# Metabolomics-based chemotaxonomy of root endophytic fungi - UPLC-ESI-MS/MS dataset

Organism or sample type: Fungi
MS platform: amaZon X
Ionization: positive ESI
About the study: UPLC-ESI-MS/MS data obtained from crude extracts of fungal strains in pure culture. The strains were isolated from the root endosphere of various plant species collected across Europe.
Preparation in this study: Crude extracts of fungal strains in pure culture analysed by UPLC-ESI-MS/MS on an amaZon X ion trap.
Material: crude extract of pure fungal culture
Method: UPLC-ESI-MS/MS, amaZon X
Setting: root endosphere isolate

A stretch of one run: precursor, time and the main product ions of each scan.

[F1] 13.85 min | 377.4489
293.1684; 100 | 251.1358; 37 | 253.1449; 24 | 307.2272; 18 | 297.2639; 17
283.2223; 12 | 171.1432; 12 | 199.1536; 11 | 211.1565; 10 | 157.1384; 10
269.2022; 10 | 294.1884; 9 | 197.0959; 8 | 183.0421; 8 | 159.1112; 8
279.2125; 8 | 335.2487; 7 | 252.1394; 7 | 225.1545; 7 | 237.1927; 7
185.1876; 6 | 227.2003; 6

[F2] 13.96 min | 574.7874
556.4512; 100 | 538.4750; 54 | 557.4896; 41 | 280.2598; 28 | 539.5044; 26
276.2751; 17 | 259.2604; 10 | 376.3409; 9 | 277.2936; 7 | 394.2126; 7
526.5383; 7 | 558.5256; 6 | 544.3714; 6 | 540.5477; 5 | 281.2968; 5
545.4814; 4 | 294.3191; 4 | 260.2090; 4 | 395.1255; 4 | 263.1754; 4
527.5684; 3 | 336.2974; 3

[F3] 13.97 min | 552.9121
296.2658; 100 | 240.2838; 45 | 297.3105; 27 | 300.2485; 25 | 311.2543; 16
298.3124; 15 | 534.4579; 11 | 283.2357; 10 | 536.5464; 9 | 259.0980; 9
270.2171; 9 | 327.1578; 9 | 533.3143; 8 | 551.2888; 7 | 535.2113; 7
282.2580; 6 | 241.2815; 6 | 301.3002; 6 | 491.4298; 5 | 305.2210; 5
511.2645; 5 | 381.2907; 4

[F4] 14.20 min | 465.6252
353.2643; 100 | 239.1177; 67 | 449.2652; 28 | 354.3207; 24 | 351.1472; 23
448.2749; 22 | 421.2982; 21 | 326.2509; 17 | 447.2857; 16 | 355.0479; 14
299.1772; 12 | 359.1524; 12 | 337.0838; 11 | 283.0854; 11 | 431.7412; 11
338.2208; 11 | 383.6952; 10 | 226.2585; 10 | 352.1688; 9 | 424.9395; 9
233.7415; 8 | 186.9671; 8

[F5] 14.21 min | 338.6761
303.2886; 100 | 321.2985; 92 | 322.2870; 22 | 304.2220; 18 | 149.1584; 10
205.2058; 8 | 177.1371; 8 | 163.1565; 8 | 240.2744; 7 | 135.1410; 6
254.1973; 5 | 191.1087; 5 | 268.2871; 5 | 109.0805; 5 | 156.1509; 4
223.2232; 4 | 125.1176; 4 | 212.1930; 4 | 151.1992; 4 | 170.2049; 4
207.1544; 3 | 219.1607; 3

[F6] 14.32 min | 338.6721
321.3036; 100 | 303.3055; 92 | 304.2618; 18 | 267.0321; 17 | 205.1077; 16
135.1539; 13 | 163.1606; 11 | 212.2321; 11 | 322.2795; 10 | 121.1163; 9
319.1688; 8 | 223.1964; 7 | 296.3561; 6 | 189.0333; 6 | 268.2077; 6
111.1428; 5 | 320.3508; 5 | 219.1888; 5 | 206.1004; 5 | 207.1774; 5
210.9962; 5 | 149.1481; 5

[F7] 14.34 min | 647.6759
527.3738; 100 | 441.2533; 93 | 591.3038; 41 | 528.3451; 32 | 385.2307; 23
442.2325; 21 | 592.3367; 17 | 347.1525; 15 | 645.4045; 15 | 567.3213; 13
291.0596; 11 | 535.3297; 10 | 329.1798; 10 | 337.2079; 7 | 386.1945; 7
629.4055; 6 | 536.3318; 5 | 612.3603; 5 | 234.9815; 5 | 603.2126; 4
631.2523; 4 | 601.3058; 4

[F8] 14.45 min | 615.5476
335.2042; 100 | 557.3750; 32 | 195.0625; 27 | 336.1783; 17 | 357.0301; 10
415.1866; 10 | 358.0453; 7 | 558.3568; 7 | 359.1798; 6 | 317.2074; 6
599.3225; 6 | 196.0588; 5 | 597.0948; 5 | 457.2672; 5 | 597.3618; 4
515.1520; 4 | 337.2530; 4 | 572.3925; 4 | 570.3499; 4 | 504.3610; 4
356.0375; 4 | 559.4442; 4

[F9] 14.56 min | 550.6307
377.3282; 100 | 504.2254; 59 | 299.3457; 49 | 531.2899; 42 | 505.2565; 42
548.4269; 31 | 294.2391; 30 | 532.2104; 29 | 533.3752; 27 | 491.4790; 24
463.4307; 24 | 378.1854; 23 | 506.1897; 21 | 534.5320; 20 | 435.3427; 20
439.4196; 20 | 437.2220; 19 | 296.2950; 19 | 542.0911; 18 | 465.2819; 17
341.1458; 16 | 480.0670; 15

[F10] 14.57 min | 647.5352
645.4484; 100 | 527.3181; 9 | 513.2874; 6 | 441.2325; 6 | 385.1904; 3
630.3160; 3 | 591.2759; 2 | 528.3413; 2

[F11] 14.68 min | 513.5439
511.3354; 100 | 327.1476; 76 | 466.4560; 68 | 233.1493; 62 | 495.2729; 62
283.1924; 55 | 256.1718; 47 | 312.1469; 43 | 467.3861; 41 | 459.3954; 40
269.3033; 37 | 284.2141; 31 | 231.0530; 29 | 494.3005; 25 | 166.1465; 23
179.1778; 22 | 447.2094; 22 | 457.3041; 22 | 485.1470; 20 | 340.2408; 20
511.8081; 19 | 285.0266; 19

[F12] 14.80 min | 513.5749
283.2798; 100 | 327.1358; 88 | 256.2853; 85 | 495.3428; 60 | 284.2830; 28
496.3486; 28 | 467.4700; 24 | 311.2416; 23 | 471.2075; 21 | 466.2305; 17
469.0294; 15 | 457.2355; 15 | 315.0389; 14 | 398.2077; 14 | 466.7415; 14
175.0642; 13 | 397.2327; 13 | 472.2105; 13 | 445.2736; 12 | 357.3847; 12
269.3209; 12 | 485.0161; 12
